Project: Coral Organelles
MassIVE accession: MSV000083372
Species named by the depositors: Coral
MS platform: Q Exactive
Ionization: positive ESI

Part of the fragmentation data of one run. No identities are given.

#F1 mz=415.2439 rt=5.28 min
peak 97.0138 67, peak 125.0949 65, peak 137.1299 81, peak 145.0993 72, peak 205.0847 115, peak 230.1918 68, peak 251.1093 67, peak 261.1020 83, peak 265.0796 62, peak 294.2722 92, peak 305.1294 97, peak 397.2351 70, peak 413.2300 67, peak 415.2437 999

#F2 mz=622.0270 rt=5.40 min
peak 289.9426 13, peak 331.9527 20, peak 351.9605 16, peak 393.9707 43, peak 413.9764 28, peak 415.9709 22, peak 455.9858 34, peak 457.9834 10, peak 475.9935 41, peak 477.9894 69, peak 540.0071 166, peak 541.0110 18, peak 558.0169 57, peak 622.0294 999

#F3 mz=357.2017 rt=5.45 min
peak 121.1044 67, peak 123.1212 68, peak 129.0700 107, peak 130.0656 69, peak 141.0693 69, peak 143.0858 144, peak 159.0784 65, peak 182.1296 71, peak 213.0426 126, peak 245.1107 88, peak 259.1150 73, peak 279.1962 66, peak 355.1761 68, peak 357.2012 999

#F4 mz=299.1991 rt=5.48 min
peak 95.0872 96, peak 105.0707 163, peak 107.0846 128, peak 117.0711 92, peak 119.0875 52, peak 135.1155 54, peak 141.0666 52, peak 230.1880 78, peak 250.2533 447, peak 251.2567 124, peak 262.2504 153, peak 280.2619 999, peak 281.2670 144, peak 295.2148 60

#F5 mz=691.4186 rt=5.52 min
peak 355.1861 76, peak 357.2019 822, peak 358.2042 169, peak 359.2181 999, peak 360.2231 91

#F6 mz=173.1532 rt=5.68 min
peak 106.0658 459, peak 118.0642 235, peak 120.0884 60, peak 121.0828 51, peak 130.0641 396, peak 131.0745 141, peak 132.0799 999, peak 133.0855 300, peak 142.0760 62, peak 144.0817 70, peak 146.0950 371, peak 148.1100 115

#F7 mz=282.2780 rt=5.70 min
peak 95.0924 38, peak 106.0662 97, peak 107.0923 42, peak 141.0116 43, peak 185.1361 45, peak 233.1027 53, peak 238.2521 49, peak 240.2729 52, peak 252.2646 389, peak 253.2676 139, peak 262.2443 59, peak 264.2635 438, peak 265.2686 85, peak 282.2759 999

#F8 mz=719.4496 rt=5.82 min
peak 359.2171 380, peak 360.2229 95, peak 361.2305 51, peak 381.2006 68, peak 383.2186 999, peak 384.2223 238, peak 385.2339 135

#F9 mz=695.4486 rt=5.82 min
peak 357.1998 45, peak 359.2177 999, peak 360.2206 258, peak 361.2307 85, peak 383.2164 116

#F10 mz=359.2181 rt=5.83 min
peak 105.0724 99, peak 117.0683 159, peak 129.0718 155, peak 131.0857 114, peak 156.0916 87, peak 157.1028 158, peak 163.1481 92, peak 179.0685 192, peak 181.0993 169, peak 183.1191 102, peak 185.1308 98, peak 187.1120 121, peak 213.1263 101, peak 359.2192 999

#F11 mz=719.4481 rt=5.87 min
peak 237.0094 335, peak 329.0604 230, peak 347.2159 169, peak 357.2049 135, peak 359.2179 999, peak 371.2183 688, peak 372.2217 120, peak 381.2003 280, peak 383.2153 771, peak 384.2242 267, peak 385.2355 910, peak 386.2366 127, peak 389.2645 138, peak 409.0271 175

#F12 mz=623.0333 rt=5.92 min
peak 287.9480 68, peak 289.9399 113, peak 331.9534 131, peak 351.9573 98, peak 393.9691 226, peak 413.9752 149, peak 415.9711 129, peak 455.9847 199, peak 475.9943 231, peak 477.9862 441, peak 540.0037 999, peak 541.0077 140, peak 558.0161 364, peak 623.0296 816
